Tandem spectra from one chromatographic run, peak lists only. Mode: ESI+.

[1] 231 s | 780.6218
```
727.566 999
728.571 325
709.556 179
780.615 170
399.328 123
710.564 119
184.073 84
754.275 62
99.081 57
509.332 56
```

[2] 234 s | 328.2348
```
114.038 999
142.031 333
143.035 291
311.123 182
163.109 170
267.116 138
115.046 100
311.252 50
```

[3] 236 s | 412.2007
```
412.195 999
91.054 340
307.115 310
96.089 177
85.100 111
308.291 100
244.005 71
385.218 53
```

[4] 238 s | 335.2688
```
195.123 999
89.059 879
97.102 581
133.089 477
184.170 475
109.099 366
114.093 321
163.145 176
193.134 84
```

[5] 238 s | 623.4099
```
623.401 999
323.195 891
287.183 95
417.208 66
324.201 60
323.145 57
414.267 57
303.834 50
291.196 49
463.133 32
```

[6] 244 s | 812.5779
```
679.566 999
661.553 618
643.541 168
680.572 161
662.559 136
399.321 133
697.568 120
131.083 62
184.075 62
95.085 52
```

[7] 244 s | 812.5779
```
679.566 999
732.612 762
661.556 210
733.615 201
680.572 130
759.506 126
98.062 104
812.572 97
180.102 71
513.267 59
```

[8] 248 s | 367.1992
```
367.194 999
145.034 328
213.052 317
91.053 185
151.005 174
193.052 171
115.086 163
110.974 146
121.064 140
66.985 131
```

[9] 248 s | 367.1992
```
255.175 999
349.275 502
```

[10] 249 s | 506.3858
```
249.145 999
125.060 681
```

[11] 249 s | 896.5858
```
546.353 999
104.107 257
547.357 159
487.279 131
465.234 121
348.284 21
546.303 15
127.148 11
819.471 11
```

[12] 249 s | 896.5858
```
896.574 999
546.353 916
465.233 156
547.357 114
104.107 114
568.336 76
487.281 44
86.094 42
466.228 37
317.149 23
```

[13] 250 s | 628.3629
```
104.108 999
546.357 464
465.232 301
487.282 287
299.193 110
547.356 107
456.155 95
526.891 90
94.953 78
181.082 72
```

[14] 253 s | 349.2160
```
124.087 999
91.053 581
```

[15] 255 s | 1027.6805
```
546.353 999
104.108 167
487.278 122
126.089 120
547.354 106
164.029 62
521.271 52
546.829 38
547.301 36
550.395 24
```

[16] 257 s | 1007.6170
```
526.287 999
504.306 858
528.288 125
342.309 124
882.482 95
465.228 58
```

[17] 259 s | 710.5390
```
325.211 999
250.178 396
81.018 237
326.215 181
266.172 178
221.176 152
406.292 99
362.304 81
220.167 69
164.104 66
```

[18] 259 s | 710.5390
```
325.211 999
221.176 428
250.178 419
408.310 414
266.173 176
81.019 134
406.291 101
362.305 92
324.202 89
710.531 65
```

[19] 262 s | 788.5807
```
655.566 999
637.554 400
656.571 223
381.315 141
674.583 135
159.116 117
673.580 98
184.074 97
133.084 86
95.084 82
```

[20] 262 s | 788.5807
```
655.564 999
656.571 254
708.611 204
673.573 153
637.552 112
735.515 91
104.106 81
772.421 67
691.585 58
89.059 56
```

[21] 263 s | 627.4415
```
627.435 999
325.211 568
314.341 169
326.212 108
325.268 52
517.844 26
609.415 17
567.265 16
238.853 7
567.232 6
```

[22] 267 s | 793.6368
```
250.178 999
221.174 671
81.018 373
266.171 373
220.167 161
362.304 157
206.151 105
150.088 95
178.121 92
164.104 75
```

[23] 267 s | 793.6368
```
250.177 999
408.309 986
221.175 937
362.304 450
81.018 414
266.172 395
220.167 382
222.181 170
249.171 129
94.026 123
```

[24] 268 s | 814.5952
```
681.579 999
682.582 483
663.570 168
424.323 163
87.045 157
664.576 131
213.158 93
184.070 84
123.116 83
674.386 74
```

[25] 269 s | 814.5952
```
681.586 999
663.568 209
734.627 169
682.580 121
699.589 98
99.045 87
735.629 65
700.596 56
265.255 48
548.879 45
```

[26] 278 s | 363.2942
```
363.291 999
179.142 161
87.045 145
283.176 69
345.168 35
```

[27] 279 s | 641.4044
```
641.397 999
379.177 135
87.063 112
623.396 91
97.028 78
453.356 76
111.115 66
121.063 62
229.211 57
301.211 50
```

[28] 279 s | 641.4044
```
189.013 999
133.086 666
123.082 620
559.392 431
624.463 221
608.102 205
237.073 191
553.261 186
339.288 165
429.372 137
```

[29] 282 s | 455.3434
```
400.235 999
283.115 933
89.057 765
215.140 649
227.087 613
168.116 355
212.236 259
```

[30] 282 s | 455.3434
```
115.076 999
165.087 704
399.211 697
373.217 350
```

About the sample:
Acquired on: 6560 Q-TOF LC/MS
Study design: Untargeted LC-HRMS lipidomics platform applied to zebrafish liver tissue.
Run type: pooled QC
Dataset: Lipidomics of zebrafish liver tissues
MassIVE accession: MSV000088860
